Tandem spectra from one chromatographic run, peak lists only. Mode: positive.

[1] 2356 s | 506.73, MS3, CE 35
275.262 = 39,
423.791 = 43,
437.127 = 49,
475.245 = 100,
478.379 = 70,
479.516 = 58

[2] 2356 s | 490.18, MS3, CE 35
291.220 = 29,
308.730 = 31,
310.190 = 50,
327.251 = 23,
328.371 = 81,
347.383 = 16,
386.047 = 17,
390.051 = 24,
424.314 = 100,
426.574 = 42,
442.595 = 29,
448.434 = 17,
460.688 = 17,
472.278 = 80

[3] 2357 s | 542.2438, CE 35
314.221 = 12,
362.413 = 4,
381.397 = 6,
399.204 = 18,
409.332 = 13,
427.271 = 47,
445.092 = 4,
453.321 = 8,
471.312 = 5,
489.049 = 100,
506.351 = 27,
507.095 = 99,
523.595 = 4,
524.519 = 25

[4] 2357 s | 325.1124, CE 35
144.846 = 6,
162.930 = 14,
252.995 = 7,
258.884 = 21,
268.148 = 99,
269.224 = 38,
270.984 = 24,
288.148 = 7,
288.853 = 100,
307.092 = 15

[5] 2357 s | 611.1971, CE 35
303.124 = 35,
345.072 = 21,
355.909 = 7,
431.114 = 24,
446.796 = 11,
447.405 = 12,
449.047 = 100,
464.996 = 69,
471.161 = 8,
497.195 = 24,
551.479 = 9,
575.170 = 32,
592.318 = 33,
593.288 = 29

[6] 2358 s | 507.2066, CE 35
310.282 = 6,
327.825 = 5,
345.670 = 8,
361.242 = 5,
388.072 = 5,
391.123 = 8,
424.318 = 25,
439.748 = 5,
453.740 = 5,
468.280 = 5,
472.252 = 17,
477.205 = 6,
490.184 = 100,
500.176 = 5

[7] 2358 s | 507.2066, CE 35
231.129 = 5,
311.121 = 15,
322.223 = 4,
329.286 = 16,
347.234 = 8,
419.224 = 7,
424.778 = 7,
436.792 = 4,
455.160 = 8,
472.695 = 12,
473.375 = 13,
491.179 = 100,
500.864 = 5

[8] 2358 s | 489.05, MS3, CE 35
182.643 = 23,
183.309 = 24,
291.218 = 27,
309.411 = 49,
327.314 = 29,
345.222 = 100,
435.242 = 23,
453.329 = 50,
458.254 = 21,
471.421 = 95

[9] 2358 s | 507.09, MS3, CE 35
252.436 = 15,
344.746 = 16,
470.206 = 8,
489.211 = 100

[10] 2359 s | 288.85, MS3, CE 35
126.840 = 53,
224.879 = 29,
228.966 = 55,
252.986 = 100,
259.188 = 67,
271.156 = 69

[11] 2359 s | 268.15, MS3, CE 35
212.053 = 100,
252.163 = 6

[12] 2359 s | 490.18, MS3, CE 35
310.252 = 30,
327.181 = 38,
328.156 = 100,
328.771 = 11,
344.927 = 12,
346.348 = 11,
358.996 = 16,
363.986 = 16,
418.450 = 10,
424.576 = 10,
444.260 = 10,
454.249 = 69,
472.194 = 67

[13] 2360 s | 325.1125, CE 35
144.901 = 8,
162.837 = 12,
222.985 = 5,
247.121 = 8,
253.170 = 11,
258.817 = 18,
268.135 = 100,
269.242 = 51,
271.016 = 35,
289.061 = 97,
307.090 = 26

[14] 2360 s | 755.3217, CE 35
230.998 = 100,
344.696 = 16,
381.318 = 7,
449.472 = 7,
459.323 = 11,
488.778 = 11,
507.058 = 7,
593.178 = 6,
600.533 = 15,
682.442 = 9,
737.251 = 26,
738.144 = 29

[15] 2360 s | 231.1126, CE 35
158.042 = 44,
187.069 = 11,
188.106 = 21,
214.042 = 100

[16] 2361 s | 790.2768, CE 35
449.057 = 7,
476.482 = 9,
563.295 = 7,
593.169 = 37,
652.435 = 14,
710.284 = 17,
735.713 = 21,
753.362 = 12,
770.651 = 100,
771.306 = 28,
772.427 = 19,
777.910 = 17

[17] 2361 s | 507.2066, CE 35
276.697 = 6,
311.330 = 23,
346.650 = 10,
347.332 = 11,
424.430 = 6,
437.309 = 8,
449.216 = 6,
454.825 = 10,
472.537 = 6,
473.422 = 19,
490.977 = 100,
491.748 = 14,
492.470 = 7,
497.107 = 7

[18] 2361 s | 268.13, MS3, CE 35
212.098 = 100,
252.144 = 4

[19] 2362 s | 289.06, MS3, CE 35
145.210 = 14,
146.998 = 14,
162.987 = 14,
165.031 = 7,
197.245 = 14,
209.282 = 10,
210.890 = 45,
222.771 = 18,
224.993 = 20,
241.134 = 15,
253.135 = 100,
259.180 = 14,
261.155 = 9,
271.112 = 43

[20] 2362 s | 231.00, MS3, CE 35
145.910 = 7,
158.049 = 64,
159.210 = 6,
187.152 = 18,
188.096 = 23,
214.103 = 100

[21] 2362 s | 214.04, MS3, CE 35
154.017 = 19,
167.996 = 100,
170.080 = 4,
196.062 = 17

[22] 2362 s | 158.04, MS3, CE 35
116.902 = 28,
117.845 = 5,
129.990 = 13,
130.980 = 10,
141.010 = 25,
143.001 = 100

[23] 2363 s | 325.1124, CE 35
144.828 = 6,
162.884 = 10,
252.890 = 7,
258.263 = 6,
258.913 = 11,
268.146 = 95,
269.189 = 41,
270.963 = 24,
288.836 = 100,
307.171 = 15

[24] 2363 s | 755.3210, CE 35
214.035 = 12,
231.070 = 100,
435.064 = 6,
471.250 = 11,
489.210 = 26,
665.881 = 6,
715.041 = 4,
737.205 = 29

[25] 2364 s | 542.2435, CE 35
365.061 = 9,
382.384 = 22,
473.218 = 12,
489.278 = 9,
491.218 = 100,
500.395 = 9,
503.208 = 10,
508.565 = 73,
509.271 = 89,
526.292 = 62,
527.270 = 8,
531.826 = 13,
535.258 = 46,
535.932 = 8

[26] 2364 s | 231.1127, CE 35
144.077 = 5,
158.005 = 45,
187.094 = 11,
188.029 = 22,
214.041 = 100

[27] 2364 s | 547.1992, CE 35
367.398 = 5,
385.185 = 100,
386.211 = 6,
427.292 = 18,
457.223 = 71,
458.265 = 10,
469.283 = 5,
487.286 = 75,
488.404 = 11,
511.274 = 5,
528.731 = 5,
529.331 = 87,
530.256 = 12

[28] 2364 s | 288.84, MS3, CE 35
94.407 = 9,
95.152 = 14,
96.762 = 22,
126.964 = 6,
144.872 = 7,
163.099 = 9,
181.062 = 35,
193.480 = 12,
234.903 = 40,
271.212 = 100

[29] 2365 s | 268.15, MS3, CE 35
212.068 = 100,
252.155 = 7

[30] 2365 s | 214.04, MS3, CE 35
154.018 = 25,
168.068 = 100,
196.085 = 18

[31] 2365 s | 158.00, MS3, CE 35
116.968 = 15,
129.950 = 31,
142.962 = 100

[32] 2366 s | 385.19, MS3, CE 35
223.104 = 22,
265.136 = 8,
295.212 = 81,
325.263 = 100,
367.298 = 31

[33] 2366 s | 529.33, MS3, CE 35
325.197 = 8,
340.030 = 5,
367.212 = 34,
385.247 = 100,
386.290 = 7,
409.397 = 5,
439.286 = 35,
440.327 = 20,
463.469 = 4,
469.490 = 43,
499.339 = 18,
511.264 = 67,
512.554 = 8,
519.766 = 9

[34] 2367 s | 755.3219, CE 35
214.198 = 5,
231.055 = 100,
309.225 = 5,
489.238 = 13,
719.071 = 6,
736.863 = 14,
737.466 = 10

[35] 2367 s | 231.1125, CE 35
158.053 = 42,
187.071 = 12,
188.097 = 24,
214.156 = 100

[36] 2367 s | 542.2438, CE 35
364.995 = 25,
443.261 = 9,
454.806 = 8,
480.366 = 5,
484.535 = 7,
489.725 = 5,
491.227 = 100,
508.318 = 43,
509.100 = 79,
514.721 = 11,
517.183 = 8,
526.338 = 24,
527.066 = 11,
535.366 = 57

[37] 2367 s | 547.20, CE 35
295.156 = 4,
367.416 = 5,
385.229 = 84,
386.280 = 8,
427.300 = 18,
439.348 = 4,
457.275 = 87,
458.221 = 7,
487.268 = 80,
488.381 = 5,
517.332 = 5,
529.274 = 100,
530.303 = 6

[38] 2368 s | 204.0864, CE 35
95.920 = 18,
113.974 = 63,
125.948 = 21,
138.064 = 28,
143.962 = 10,
149.973 = 8,
156.052 = 20,
167.933 = 100,
186.015 = 36

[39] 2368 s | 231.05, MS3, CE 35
157.891 = 28,
187.110 = 17,
188.045 = 26,
214.100 = 100

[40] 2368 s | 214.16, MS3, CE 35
154.083 = 20,
167.979 = 100,
170.058 = 8,
196.016 = 20

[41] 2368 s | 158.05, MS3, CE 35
116.930 = 31,
129.354 = 7,
130.011 = 18,
143.024 = 100

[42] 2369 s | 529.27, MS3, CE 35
295.417 = 10,
325.164 = 11,
367.291 = 46,
385.303 = 100,
409.295 = 18,
439.303 = 43,
457.328 = 11,
469.251 = 40,
470.334 = 4,
483.567 = 5,
493.207 = 5,
499.486 = 10,
511.351 = 76

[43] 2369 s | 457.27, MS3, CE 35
295.209 = 33,
296.140 = 4,
325.201 = 6,
367.346 = 21,
385.227 = 100,
397.288 = 21,
439.274 = 25,
440.484 = 8

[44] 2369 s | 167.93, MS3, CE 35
107.931 = 5,
110.009 = 100,
122.032 = 9,
125.993 = 88,
127.060 = 8,
137.992 = 16,
149.996 = 77

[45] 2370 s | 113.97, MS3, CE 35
95.935 = 100

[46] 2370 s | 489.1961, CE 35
165.027 = 7,
183.072 = 19,
200.931 = 8,
231.031 = 7,
245.105 = 8,
252.994 = 5,
263.066 = 6,
290.996 = 51,
309.227 = 85,
327.235 = 100,
345.175 = 68,
435.245 = 20,
453.214 = 82,
471.228 = 72

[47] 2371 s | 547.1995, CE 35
367.117 = 5,
385.246 = 96,
386.247 = 5,
427.233 = 13,
457.232 = 100,
458.362 = 5,
487.274 = 62,
488.314 = 13,
511.129 = 5,
529.228 = 97,
530.354 = 8

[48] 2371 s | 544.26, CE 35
282.110 = 5,
491.269 = 74,
501.319 = 6,
508.878 = 100,
525.800 = 6,
526.449 = 20,
535.918 = 7

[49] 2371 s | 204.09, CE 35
95.932 = 15,
113.980 = 60,
125.935 = 20,
138.016 = 26,
143.999 = 12,
150.057 = 9,
156.005 = 22,
167.892 = 100,
186.053 = 32

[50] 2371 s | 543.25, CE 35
396.271 = 12,
427.260 = 12,
428.120 = 12,
461.836 = 12,
468.170 = 14,
472.071 = 12,
490.087 = 100,
494.168 = 11,
500.505 = 11,
507.345 = 73,
508.207 = 80,
524.706 = 23,
525.486 = 95,
534.236 = 14

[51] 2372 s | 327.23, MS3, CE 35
109.086 = 6,
137.117 = 9,
165.044 = 32,
182.926 = 84,
224.874 = 9,
245.153 = 12,
249.076 = 8,
262.923 = 34,
273.295 = 7,
278.256 = 7,
279.070 = 10,
291.172 = 10,
309.038 = 100,
309.654 = 11

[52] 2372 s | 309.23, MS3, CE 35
108.954 = 25,
137.035 = 16,
148.970 = 12,
163.019 = 12,
164.941 = 23,
182.968 = 13,
189.065 = 22,
215.194 = 32,
217.213 = 20,
244.921 = 16,
255.303 = 12,
263.105 = 15,
280.044 = 13,
291.111 = 100

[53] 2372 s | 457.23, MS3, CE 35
295.341 = 42,
337.118 = 5,
367.171 = 24,
385.215 = 100,
386.475 = 8,
397.228 = 44,
439.066 = 23

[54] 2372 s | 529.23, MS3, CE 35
289.366 = 14,
325.352 = 13,
351.503 = 10,
357.207 = 4,
367.213 = 31,
385.232 = 100,
409.143 = 12,
439.366 = 21,
457.412 = 6,
467.317 = 5,
469.223 = 57,
499.304 = 17,
511.218 = 59

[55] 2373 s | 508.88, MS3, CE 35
392.197 = 42,
464.393 = 87,
473.218 = 29,
496.857 = 100

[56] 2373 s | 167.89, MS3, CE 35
109.947 = 100,
121.938 = 6,
124.110 = 4,
125.979 = 51,
126.993 = 8,
137.966 = 33,
139.968 = 7,
150.004 = 50

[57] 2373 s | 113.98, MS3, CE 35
95.858 = 100

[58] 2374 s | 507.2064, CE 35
309.165 = 15,
327.052 = 7,
345.113 = 7,
435.152 = 4,
453.295 = 7,
471.203 = 8,
489.090 = 100

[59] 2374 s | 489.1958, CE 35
165.009 = 7,
183.026 = 22,
201.015 = 13,
245.055 = 5,
253.163 = 5,
291.112 = 57,
309.174 = 87,
327.036 = 100,
345.260 = 54,
417.072 = 6,
435.212 = 24,
453.103 = 58,
471.313 = 78

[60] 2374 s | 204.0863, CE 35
114.003 = 68,
125.982 = 20,
137.958 = 25,
144.005 = 9,
150.007 = 7,
155.961 = 19,
167.940 = 100,
186.082 = 39

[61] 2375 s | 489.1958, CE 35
185.024 = 11,
203.035 = 10,
293.183 = 7,
311.207 = 59,
328.069 = 6,
329.230 = 55,
346.196 = 7,
347.157 = 33,
402.122 = 5,
437.209 = 9,
454.165 = 12,
455.184 = 43,
472.314 = 26,
473.311 = 100

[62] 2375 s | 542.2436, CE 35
199.255 = 8,
253.285 = 13,
310.240 = 11,
378.364 = 22,
428.030 = 7,
452.032 = 12,
454.242 = 26,
465.464 = 10,
472.247 = 12,
490.144 = 98,
507.171 = 22,
508.153 = 100,
525.045 = 26,
526.387 = 9

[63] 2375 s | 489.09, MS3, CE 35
165.023 = 4,
217.419 = 8,
263.437 = 4,
290.982 = 13,
307.103 = 10,
309.222 = 100,
324.418 = 4,
327.120 = 83,
417.398 = 7,
422.578 = 5,
435.189 = 13,
453.294 = 20,
470.959 = 17

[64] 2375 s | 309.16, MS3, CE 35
107.152 = 8,
137.040 = 7,
215.226 = 100,
231.398 = 9,
233.288 = 8,
291.036 = 15

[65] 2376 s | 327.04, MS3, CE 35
108.934 = 14,
119.095 = 4,
126.974 = 23,
155.021 = 6,
165.178 = 20,
182.161 = 10,
183.085 = 100,
201.085 = 8,
221.416 = 7,
231.070 = 10,
263.096 = 15,
278.201 = 11,
291.160 = 27,
309.258 = 77

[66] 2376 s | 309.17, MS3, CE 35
119.087 = 49,
149.028 = 37,
157.280 = 26,
162.989 = 52,
164.910 = 100,
176.932 = 16,
183.014 = 17,
187.108 = 15,
215.026 = 15,
227.248 = 36,
245.304 = 14,
263.026 = 14,
273.237 = 55,
291.067 = 87

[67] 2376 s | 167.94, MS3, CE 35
109.930 = 100,
122.075 = 11,
124.949 = 4,
126.078 = 56,
127.028 = 11,
137.977 = 19,
149.907 = 65

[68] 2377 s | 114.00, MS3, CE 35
95.932 = 100

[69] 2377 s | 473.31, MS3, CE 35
141.347 = 5,
176.092 = 4,
185.081 = 10,
311.225 = 22,
329.224 = 34,
407.417 = 15,
419.256 = 5,
437.229 = 19,
443.193 = 7,
455.235 = 100,
464.346 = 16

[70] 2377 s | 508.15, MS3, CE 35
264.255 = 34,
310.329 = 22,
348.010 = 56,
394.463 = 45,
489.958 = 100

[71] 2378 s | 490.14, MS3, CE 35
184.081 = 18,
292.032 = 46,
310.026 = 100,
328.458 = 20

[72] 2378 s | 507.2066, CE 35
309.272 = 17,
327.080 = 11,
345.014 = 6,
435.346 = 9,
453.279 = 9,
471.175 = 11,
488.555 = 15,
489.249 = 100

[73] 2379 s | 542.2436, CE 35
395.146 = 6,
471.321 = 6,
489.053 = 64,
506.988 = 100,
524.374 = 19

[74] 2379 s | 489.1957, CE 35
165.078 = 7,
182.944 = 25,
201.006 = 10,
245.112 = 6,
263.043 = 5,
291.053 = 45,
309.228 = 86,
327.117 = 100,
345.150 = 58,
399.227 = 5,
435.228 = 20,
453.052 = 45,
471.065 = 87,
479.836 = 6

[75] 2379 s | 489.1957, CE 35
185.038 = 10,
202.957 = 11,
293.129 = 28,
311.145 = 68,
313.354 = 9,
328.308 = 9,
329.167 = 49,
347.208 = 45,
401.294 = 10,
402.445 = 9,
437.151 = 18,
455.161 = 63,
472.415 = 28,
473.268 = 100

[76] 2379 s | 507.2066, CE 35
310.220 = 8,
328.228 = 5,
346.035 = 9,
424.238 = 52,
436.198 = 4,
454.214 = 22,
472.168 = 12,
489.441 = 19,
490.201 = 100,
498.959 = 9

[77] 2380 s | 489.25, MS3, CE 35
200.968 = 6,
249.412 = 5,
290.944 = 36,
302.252 = 5,
309.209 = 69,
327.105 = 100,
345.114 = 6,
355.214 = 5,
435.208 = 9,
453.109 = 47,
471.264 = 32

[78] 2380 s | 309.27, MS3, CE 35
106.661 = 70,
149.118 = 42,
163.434 = 62,
183.063 = 100,
196.095 = 27,
215.194 = 79,
217.129 = 58,
291.051 = 84

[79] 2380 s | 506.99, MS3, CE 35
489.279 = 100

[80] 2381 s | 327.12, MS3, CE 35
96.897 = 12,
108.917 = 7,
127.105 = 27,
155.252 = 26,
163.075 = 5,
165.002 = 77,
178.853 = 14,
182.934 = 76,
225.008 = 33,
278.831 = 13,
291.099 = 69,
309.077 = 100

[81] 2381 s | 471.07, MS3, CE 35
150.989 = 6,
183.207 = 7,
207.164 = 22,
249.908 = 8,
290.966 = 9,
308.945 = 6,
315.224 = 12,
327.133 = 10,
372.950 = 5,
434.990 = 6,
453.297 = 100

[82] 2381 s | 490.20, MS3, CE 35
310.298 = 6,
332.460 = 5,
346.483 = 6,
359.124 = 15,
416.174 = 5,
424.293 = 100,
453.966 = 41,
462.155 = 4,
472.353 = 43

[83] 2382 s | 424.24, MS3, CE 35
209.937 = 13,
265.112 = 38,
293.110 = 100,
311.164 = 29,
380.153 = 12,
388.212 = 9,
406.332 = 41

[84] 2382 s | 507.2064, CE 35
309.156 = 11,
327.174 = 10,
344.670 = 8,
345.288 = 6,
435.322 = 6,
453.094 = 6,
471.200 = 8,
488.507 = 24,
489.252 = 100

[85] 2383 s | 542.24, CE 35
345.298 = 7,
362.700 = 6,
395.261 = 8,
453.236 = 6,
480.409 = 4,
482.339 = 5,
489.143 = 49,
497.858 = 5,
506.597 = 34,
507.234 = 100,
524.237 = 32,
525.247 = 4

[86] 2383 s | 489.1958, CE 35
185.038 = 7,
202.993 = 6,
292.232 = 6,
293.063 = 6,
311.164 = 100,
327.057 = 7,
329.108 = 86,
347.036 = 37,
364.296 = 8,
416.028 = 4,
455.173 = 51,
473.144 = 69,
474.309 = 8

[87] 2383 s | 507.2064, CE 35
311.265 = 13,
329.242 = 5,
346.709 = 12,
347.325 = 9,
424.229 = 32,
425.289 = 45,
454.184 = 11,
455.350 = 24,
472.276 = 12,
473.282 = 29,
490.249 = 86,
491.164 = 100,
491.811 = 5,
499.965 = 6

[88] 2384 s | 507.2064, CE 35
309.870 = 8,
310.983 = 4,
328.123 = 4,
346.029 = 5,
424.334 = 59,
454.232 = 14,
472.105 = 16,
489.584 = 20,
490.274 = 100

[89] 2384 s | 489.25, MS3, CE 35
189.275 = 25,
309.312 = 100,
327.018 = 34,
357.267 = 9,
434.974 = 9,
453.211 = 12,
471.330 = 10

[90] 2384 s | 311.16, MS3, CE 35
123.115 = 12,
127.116 = 83,
134.880 = 12,
149.017 = 12,
173.067 = 28,
247.230 = 49,
265.486 = 47,
274.997 = 66,
293.403 = 100

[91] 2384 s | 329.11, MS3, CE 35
94.804 = 5,
98.563 = 7,
127.090 = 30,
138.980 = 9,
185.073 = 88,
203.022 = 9,
227.254 = 15,
251.216 = 10,
274.967 = 50,
293.114 = 33,
311.264 = 100,
312.063 = 53

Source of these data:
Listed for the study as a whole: food metagenome, blank sample
Instrument: LTQ-FT (Thermo Fisher Scientific)
Run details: organism: food metagenome; food: Honey
Data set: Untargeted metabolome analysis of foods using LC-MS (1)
